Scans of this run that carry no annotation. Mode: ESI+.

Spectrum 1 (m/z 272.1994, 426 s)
MZ;I
272.196;100
159.068;41
188.066;33
270.184;32
175.067;27
184.072;15
202.076;13
168.084;13
173.078;13
185.080;13
186.054;13
201.068;12
172.078;10
211.058;9
198.096;7

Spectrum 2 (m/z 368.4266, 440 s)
MZ;I
368.423;100
284.291;57
366.380;8
191.020;4
285.289;4
114.133;3
199.957;3
188.080;2
191.178;2
200.165;2
255.128;2
148.984;2
91.028;2

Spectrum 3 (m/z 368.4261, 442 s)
MZ;I
368.424;100
284.291;7
285.297;4
102.090;3
172.124;3
366.371;2

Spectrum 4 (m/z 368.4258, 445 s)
MZ;I
368.423;100
366.372;12
183.123;4
285.292;4
122.098;3
87.101;3
366.225;3
284.292;2

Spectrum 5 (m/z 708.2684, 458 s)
MZ;I
667.243;100
669.233;52
668.238;46
651.205;22
670.239;12
299.028;12
383.082;11
415.107;7
671.223;6
653.207;6
477.154;6
668.745;6
611.180;5
652.203;5
433.118;5
301.030;5
667.751;5
317.037;4
315.050;4
335.064;4
708.262;4
595.142;4
399.095;3
612.186;3
333.055;3
385.087;3
654.210;3
613.177;3

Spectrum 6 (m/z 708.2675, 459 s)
MZ;I
667.235;100
669.229;37
668.236;28
651.200;15
433.117;13
383.079;9
299.023;8
653.202;8
415.107;7
670.236;7
461.069;5
611.170;5
317.033;5
477.159;5
301.020;4
335.059;4
279.114;4
435.106;4
385.091;4
399.081;4
635.176;4
671.222;4
315.036;3
652.212;3
436.116;3
667.719;3
255.030;3
333.046;3

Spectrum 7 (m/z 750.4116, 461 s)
MZ;I
709.379;100
711.381;52
710.390;50
693.341;9
333.055;7
712.402;6
315.071;5
653.315;5
269.090;4
173.129;4
546.282;4
695.333;4
386.164;3
441.270;3
401.200;3
207.114;3
254.102;3
522.226;3
579.317;3
332.160;3
633.452;3
713.370;3
521.134;3
667.235;3
709.833;3
148.954;3
419.207;3
506.198;3

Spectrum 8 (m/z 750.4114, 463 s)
MZ;I
709.378;100
711.380;38
710.389;35
693.350;15
712.378;8
695.357;6
653.329;5
617.517;5
694.350;5
740.397;4
521.220;3
488.275;3
432.741;3
487.174;3
520.871;3
711.875;3
727.413;3
316.061;2
709.049;2
710.052;2
656.303;2
713.375;2
387.220;2
265.193;2
654.330;2
729.391;2
582.218;2
632.437;2

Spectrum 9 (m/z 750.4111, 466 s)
MZ;I
709.381;100
711.377;41
710.383;40
712.375;20
693.343;14
695.336;11
694.344;8
631.430;5
713.365;5
653.308;4
198.177;4
173.078;4
654.319;4
473.141;3
698.078;3
239.080;3
367.310;3
710.532;3
353.097;3
427.256;3
523.229;3
722.813;3
505.251;3
617.515;3
487.177;3
522.195;3
750.413;3
528.872;2

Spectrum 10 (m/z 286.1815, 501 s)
MZ;I
186.054;100
175.066;86
146.059;66
176.068;40
188.072;40
202.082;31
284.315;23
174.054;23
216.088;22
189.079;20
284.152;20
199.067;19
213.101;18
187.051;17
192.866;17
105.035;15
204.107;14
160.084;13
177.076;13
185.077;13
200.081;12

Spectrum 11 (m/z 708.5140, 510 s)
MZ;I
551.328;100
495.267;92
607.391;67
663.446;32
552.326;26
439.197;26
608.397;22
497.263;17
496.268;15
440.203;10
537.406;9
665.459;9
608.642;9
203.052;8
363.166;8
692.450;8
539.377;8
383.139;7
216.923;7
329.239;7
664.433;7
377.322;6
553.321;6
365.177;6
247.140;5
609.380;5
384.144;4

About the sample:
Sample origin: Pseudomonas aeruginosa
Acquired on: microTOF LC
Genotype: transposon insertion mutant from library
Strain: PA14
Extract: ethyl acetate/methanol
Title: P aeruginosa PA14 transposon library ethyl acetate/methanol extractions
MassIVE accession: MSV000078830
